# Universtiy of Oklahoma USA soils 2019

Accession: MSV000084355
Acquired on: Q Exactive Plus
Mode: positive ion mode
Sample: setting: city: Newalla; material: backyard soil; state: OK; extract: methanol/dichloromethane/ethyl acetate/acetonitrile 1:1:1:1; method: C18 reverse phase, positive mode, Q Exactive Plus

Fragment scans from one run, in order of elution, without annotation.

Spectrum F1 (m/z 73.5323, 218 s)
55.055; 9,
56.050; 100,
56.058; 40,
57.034; 33

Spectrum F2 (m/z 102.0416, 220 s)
56.966; 100,
70.013; 15,
79.018; 49,
88.024; 23

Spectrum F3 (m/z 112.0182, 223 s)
56.965; 55,
61.040; 20,
68.008; 28,
70.942; 8,
77.013; 90,
84.081; 5,
86.018; 35,
88.953; 6,
89.002; 100,
98.008; 51

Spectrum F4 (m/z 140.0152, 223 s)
56.965; 25,
57.935; 2,
74.097; 100,
80.945; 6,
114.089; 11,
116.965; 17,
116.973; 8

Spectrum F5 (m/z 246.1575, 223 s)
66.888; 5,
70.879; 14,
84.960; 6,
112.052; 4,
141.813; 4,
175.001; 24,
178.120; 6,
204.929; 7,
205.131; 100,
225.801; 5

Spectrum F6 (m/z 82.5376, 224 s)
55.055; 100,
56.966; 59,
71.030; 71,
74.075; 10

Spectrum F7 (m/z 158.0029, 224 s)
56.966; 3,
78.998; 24,
97.008; 71,
106.992; 54,
112.076; 3,
120.024; 6,
125.003; 100,
130.008; 10,
148.018; 10,
158.003; 3

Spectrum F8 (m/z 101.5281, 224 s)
56.965; 100,
70.013; 18,
79.018; 52,
88.023; 16

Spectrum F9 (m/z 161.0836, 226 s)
56.966; 35,
78.950; 8,
84.960; 23,
105.070; 6,
114.971; 7,
120.024; 6,
129.057; 8,
137.987; 26,
138.034; 100,
138.062; 18

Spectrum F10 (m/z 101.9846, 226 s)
56.966; 100,
70.013; 13,
79.018; 52,
88.024; 24

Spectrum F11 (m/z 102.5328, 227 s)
56.966; 100,
70.013; 9,
79.018; 38,
88.024; 19

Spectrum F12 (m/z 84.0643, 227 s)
51.072; 4,
56.050; 100,
57.071; 5,
58.903; 3

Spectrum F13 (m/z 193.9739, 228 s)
56.966; 2,
58.066; 25,
107.049; 17,
135.044; 100

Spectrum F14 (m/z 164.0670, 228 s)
56.965; 10,
82.014; 19,
100.025; 100,
102.092; 4,
117.966; 7,
118.035; 21,
123.040; 17,
140.029; 8,
140.982; 10,
141.025; 39

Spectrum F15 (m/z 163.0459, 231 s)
80.946; 17,
84.960; 7,
98.956; 6,
105.034; 4,
116.966; 24,
122.019; 7,
138.034; 8,
139.982; 46,
140.030; 100,
163.046; 59

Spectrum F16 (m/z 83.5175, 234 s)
55.055; 38,
56.050; 100,
56.949; 14,
60.958; 19

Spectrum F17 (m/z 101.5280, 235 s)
56.965; 100,
70.013; 17,
79.018; 51,
88.024; 16

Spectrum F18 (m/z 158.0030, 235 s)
56.965; 6,
78.998; 26,
97.008; 70,
106.992; 59,
112.112; 3,
120.024; 6,
125.003; 100,
130.008; 10,
148.018; 10,
158.003; 3

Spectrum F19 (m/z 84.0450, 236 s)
56.050; 21,
84.045; 100

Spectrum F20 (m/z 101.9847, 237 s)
56.966; 100,
70.013; 15,
79.018; 48,
88.024; 23

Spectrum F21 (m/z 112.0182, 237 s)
56.966; 67,
61.040; 21,
68.008; 40,
70.943; 5,
77.013; 100,
82.065; 5,
86.019; 34,
89.002; 81,
98.008; 62,
100.028; 5

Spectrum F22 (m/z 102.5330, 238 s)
56.966; 100,
70.013; 10,
79.018; 46,
88.024; 22

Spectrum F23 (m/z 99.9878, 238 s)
55.055; 100,
57.071; 79,
72.082; 8,
83.050; 77

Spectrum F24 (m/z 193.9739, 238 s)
56.966; 2,
58.066; 26,
107.049; 19,
135.044; 100,
176.070; 2

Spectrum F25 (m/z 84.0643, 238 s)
56.050; 100,
57.071; 5

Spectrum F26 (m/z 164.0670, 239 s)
56.965; 3,
82.014; 17,
100.025; 100,
118.035; 31,
120.102; 3,
123.040; 15,
140.030; 3,
140.982; 10,
141.025; 38,
164.070; 3

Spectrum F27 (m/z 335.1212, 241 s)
84.960; 1,
138.998; 1,
148.037; 11,
180.063; 7,
305.109; 12,
307.089; 1,
335.121; 100

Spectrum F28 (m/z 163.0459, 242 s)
80.946; 12,
84.960; 5,
98.956; 4,
105.034; 4,
116.966; 20,
122.019; 7,
138.034; 7,
139.982; 38,
140.030; 100,
163.046; 43

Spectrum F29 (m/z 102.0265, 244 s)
56.966; 100,
70.013; 12,
79.018; 56,
88.024; 20,
97.029; 2

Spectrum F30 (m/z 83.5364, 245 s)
56.050; 100,
65.492; 17,
65.695; 21,
72.387; 25,
79.269; 20,
81.998; 20

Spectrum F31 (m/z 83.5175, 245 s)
50.051; 18,
56.050; 100,
73.030; 17

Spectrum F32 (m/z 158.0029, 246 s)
56.966; 5,
78.997; 25,
97.008; 70,
106.992; 58,
120.024; 6,
125.003; 100,
130.008; 11,
148.018; 11,
158.003; 3

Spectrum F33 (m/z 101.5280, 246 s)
56.965; 100,
70.013; 18,
79.018; 53,
88.024; 17

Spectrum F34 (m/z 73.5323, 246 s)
51.663; 8,
53.722; 7,
55.055; 11,
56.050; 100,
56.082; 9,
57.034; 43,
71.030; 9

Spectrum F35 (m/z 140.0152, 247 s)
56.965; 33,
57.935; 3,
74.097; 100,
80.946; 3,
114.089; 9,
116.966; 18,
116.973; 3

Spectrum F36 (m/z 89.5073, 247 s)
61.029; 68,
72.045; 9,
72.081; 100,
73.029; 4

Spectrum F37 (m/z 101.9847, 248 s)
56.965; 100,
70.013; 16,
79.018; 53,
88.023; 20

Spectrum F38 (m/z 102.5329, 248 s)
56.965; 100,
70.013; 12,
79.018; 40,
88.024; 24

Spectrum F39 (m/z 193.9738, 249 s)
58.066; 26,
107.049; 18,
135.044; 100,
138.054; 3

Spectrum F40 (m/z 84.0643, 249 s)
56.050; 100,
57.071; 4,
60.958; 4

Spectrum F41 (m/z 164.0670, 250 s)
56.966; 8,
82.014; 20,
100.025; 100,
102.092; 4,
118.035; 27,
123.040; 21,
140.030; 8,
140.983; 5,
141.024; 38,
141.051; 8

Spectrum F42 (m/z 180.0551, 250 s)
54.035; 13,
56.965; 100,
97.992; 29,
103.007; 4,
116.002; 13,
121.017; 2,
139.018; 3,
159.992; 4,
170.012; 3,
174.985; 16

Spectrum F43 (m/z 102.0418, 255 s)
56.966; 100,
70.013; 12,
79.018; 50,
88.024; 24

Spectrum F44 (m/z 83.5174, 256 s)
55.055; 21,
56.050; 100,
69.889; 16

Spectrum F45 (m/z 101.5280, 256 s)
56.965; 100,
70.013; 17,
79.018; 52,
88.024; 16

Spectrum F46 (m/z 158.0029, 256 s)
56.965; 8,
78.998; 23,
97.008; 65,
106.992; 58,
112.112; 3,
120.024; 8,
125.003; 100,
130.008; 12,
148.018; 12,
158.003; 4

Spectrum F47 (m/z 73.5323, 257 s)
52.090; 7,
55.055; 8,
56.050; 100,
57.034; 18,
69.466; 7

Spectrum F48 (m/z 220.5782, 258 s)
56.965; 70,
90.977; 68,
97.992; 14,
152.030; 12,
156.974; 12,
159.038; 14,
168.044; 30,
174.985; 100,
177.049; 18,
198.001; 44

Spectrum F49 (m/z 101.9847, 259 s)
56.966; 100,
70.013; 15,
79.018; 54,
88.024; 23

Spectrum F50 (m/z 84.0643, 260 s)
56.050; 100

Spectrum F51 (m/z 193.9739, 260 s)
58.066; 25,
107.049; 17,
135.044; 100,
176.071; 2

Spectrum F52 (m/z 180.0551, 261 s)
56.965; 100,
97.992; 24,
116.002; 15,
139.018; 2,
174.985; 15

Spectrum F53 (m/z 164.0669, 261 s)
56.965; 4,
82.014; 20,
100.025; 100,
118.035; 28,
123.040; 20,
140.030; 8,
140.983; 8,
141.024; 36,
141.033; 5,
141.051; 5

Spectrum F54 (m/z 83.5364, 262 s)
56.050; 100,
58.640; 16,
62.573; 17,
66.388; 18,
80.919; 16

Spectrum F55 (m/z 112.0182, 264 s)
56.050; 6,
56.966; 58,
61.040; 28,
68.008; 24,
77.013; 100,
86.018; 22,
89.002; 49,
89.022; 7,
98.007; 50

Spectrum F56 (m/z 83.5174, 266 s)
54.991; 45,
56.050; 100,
56.207; 46,
71.620; 47,
71.623; 63,
76.607; 44,
77.680; 47

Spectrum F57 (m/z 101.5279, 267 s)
56.965; 100,
70.013; 17,
79.018; 50,
88.023; 16

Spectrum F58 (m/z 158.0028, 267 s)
56.965; 6,
78.998; 24,
97.008; 72,
106.992; 58,
120.024; 6,
125.002; 100,
130.008; 11,
148.018; 12,
158.003; 2

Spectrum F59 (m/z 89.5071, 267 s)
61.029; 46,
70.066; 4,
72.045; 17,
72.081; 100

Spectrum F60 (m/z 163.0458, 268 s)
80.946; 9,
84.960; 5,
98.956; 4,
105.034; 30,
116.966; 15,
122.019; 8,
138.034; 9,
139.982; 29,
140.030; 100,
163.046; 54
